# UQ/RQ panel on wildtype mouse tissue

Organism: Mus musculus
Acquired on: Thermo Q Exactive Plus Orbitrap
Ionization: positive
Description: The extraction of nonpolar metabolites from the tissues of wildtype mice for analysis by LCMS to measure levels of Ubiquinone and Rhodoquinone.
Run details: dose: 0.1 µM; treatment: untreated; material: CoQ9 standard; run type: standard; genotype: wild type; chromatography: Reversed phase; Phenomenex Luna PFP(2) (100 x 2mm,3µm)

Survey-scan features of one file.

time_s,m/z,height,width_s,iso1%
583,802.6,1.9e4,3,67
583,679.7,1.8e4,1,-
583,607.8,1.7e4,2,-
583,630.8,1.6e4,1,-
583,849.6,1.6e4,3,-
583,830.6,1.6e4,3,-
583,819.6,1.5e4,8,-
583,829.6,1.5e4,3,-
583,862.6,1.5e4,5,-
583,687.7,1.4e4,2,-
583,650.6,1.4e4,2,-
583,697.7,1.4e4,3,-
583,683.7,1.4e4,1,-
583,915.7,1.3e4,1,-
583,724.7,1.3e4,2,-
583,832.6,1.3e4,2,-
583,730.7,1.3e4,1,74
583,608.8,1.3e4,2,-
583,673.7,1.3e4,1,-
583,641.7,1.2e4,2,-
583,605.7,1.2e4,2,-
583,718.7,1.2e4,3,-
583,858.6,1.2e4,2,-
583,739.7,1.2e4,2,-
583,851.6,1.2e4,2,-
583,737.7,1.2e4,2,-
583,656.8,1.1e4,2,-
583,653.8,1.1e4,2,-
583,711.7,1.1e4,2,-
583,686.7,1.1e4,1,-
583,609.7,1.0e4,2,-
583,704.7,9.6e3,1,-
583,621.7,2.7e4,2,40
583,690.7,2.7e4,2,66
583,606.8,2.6e4,2,-
583,688.7,2.0e4,1,-
583,611.8,1.8e4,1,-
583,612.7,1.7e4,1,-
583,699.8,1.5e4,2,-
583,692.7,1.5e4,2,-
583,848.6,1.4e4,3,-
583,805.6,1.3e4,1,-
583,756.7,1.3e4,2,-
583,804.6,1.3e4,2,-
583,655.8,1.3e4,1,-
583,844.7,1.3e4,2,-
583,833.6,1.2e4,7,-
583,653.7,1.2e4,2,-
583,643.7,1.1e4,2,-
583,698.8,1.1e4,2,-
583,670.7,1.0e4,1,-
583,656.7,1.0e4,2,-
583,628.9,9.9e3,1,-
583,674.7,9.7e3,2,-
583,645.6,9.6e3,1,-
583,664.6,3.7e4,1,26
583,631.8,3.1e4,2,-
583,622.7,2.9e4,2,-
583,626.8,2.7e4,2,46
583,706.7,1.7e4,2,-
583,617.8,1.7e4,1,-
583,700.8,1.7e4,2,66
583,647.7,1.7e4,1,-
583,755.7,1.7e4,2,-
583,709.7,1.6e4,2,-
583,635.8,1.6e4,1,-
583,604.7,1.5e4,2,-
583,681.6,1.5e4,2,-
583,640.7,1.5e4,2,-
583,864.6,1.4e4,2,-
583,860.6,1.4e4,2,-
583,757.7,1.4e4,2,-
583,672.7,1.4e4,1,-
583,743.6,1.4e4,2,-
583,826.6,1.3e4,3,-
583,619.4,1.3e4,2,-
583,727.7,1.3e4,1,-
583,729.7,1.3e4,2,-
583,616.8,1.2e4,2,-
583,798.6,1.2e4,2,-
583,725.7,1.2e4,2,-
583,741.7,1.2e4,2,-
583,745.7,1.2e4,2,74
583,747.7,1.1e4,2,-
583,929.5,9.9e3,1,-
583,652.7,9.5e3,2,-
583,657.0,9.1e3,3,-
583,669.7,9.0e3,2,-
583,619.8,8.7e3,2,-
583,768.7,8.3e3,2,-
584,909.7,2.6e4,2,-
584,625.8,2.3e4,1,-
584,680.7,1.9e4,2,61
584,636.8,1.9e4,2,-
584,613.7,1.7e4,1,50
584,821.6,1.5e4,4,-
584,662.7,1.5e4,2,-
584,705.7,1.5e4,2,-
584,627.8,1.5e4,2,42
584,846.6,1.4e4,4,-
